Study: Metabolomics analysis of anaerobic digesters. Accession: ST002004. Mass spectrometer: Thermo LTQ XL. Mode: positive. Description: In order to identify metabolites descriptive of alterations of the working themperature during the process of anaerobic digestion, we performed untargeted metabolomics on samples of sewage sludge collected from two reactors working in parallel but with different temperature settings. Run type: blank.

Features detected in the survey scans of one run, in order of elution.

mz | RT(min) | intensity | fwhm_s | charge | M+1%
60.044 | 0.03 | 3.2e5 | 5 | - | -
64.015 | 0.08 | 2.9e5 | 4 | - | -
64.015 | 0.11 | 3.6e5 | 3 | - | -
124.087 | 0.15 | 8.7e3 | 5 | - | -
268.098 | 0.18 | 1.3e4 | 4 | 1 | 28
131.082 | 0.18 | 5.8e3 | 11 | - | -
60.044 | 0.19 | 3.5e5 | 6 | - | -
123.091 | 0.22 | 6.8e3 | 4 | - | -
60.044 | 0.24 | 3.3e5 | 3 | - | -
104.992 | 0.24 | 1.0e4 | 14 | - | -
80.993 | 0.24 | 8.0e3 | 20 | - | -
286.122 | 0.26 | 7.0e3 | 17 | - | -
83.060 | 0.27 | 1.8e4 | 10 | - | -
165.113 | 0.27 | 9.5e3 | 5 | - | -
60.044 | 0.29 | 3.0e5 | 6 | - | -
112.895 | 0.30 | 1.3e4 | 20 | - | -
104.992 | 0.30 | 1.0e4 | 8 | - | -
96.921 | 0.30 | 9.9e3 | 15 | - | -
326.067 | 0.30 | 9.9e3 | 14 | - | -
713.067 | 0.30 | 7.6e3 | 8 | - | -
122.096 | 0.30 | 6.3e3 | 6 | - | -
439.003 | 0.30 | 5.2e3 | 17 | - | -
398.002 | 0.30 | 5.1e3 | 5 | - | -
177.043 | 0.30 | 5.1e3 | 16 | - | -
166.974 | 0.32 | 1.5e4 | 12 | - | -
59.060 | 0.33 | 2.1e5 | 14 | - | -
288.117 | 0.33 | 9.2e3 | 10 | - | -
60.044 | 0.35 | 3.6e5 | 7 | - | -
118.086 | 0.35 | 9.0e3 | 11 | - | -
289.113 | 0.35 | 6.1e3 | 9 | - | -
325.072 | 0.37 | 1.1e4 | 13 | - | -
286.108 | 0.38 | 9.0e3 | 16 | - | -
196.844 | 0.40 | 9.6e3 | 7 | - | -
89.079 | 0.40 | 9.1e3 | 6 | - | -
152.959 | 0.45 | 8.0e3 | 4 | - | -
80.993 | 0.45 | 7.4e3 | 29 | - | -
60.044 | 0.46 | 3.6e5 | 7 | - | -
164.110 | 0.48 | 1.4e5 | 17 | - | -
288.117 | 0.51 | 7.8e3 | 10 | - | -
427.377 | 0.54 | 1.9e4 | 5 | - | -
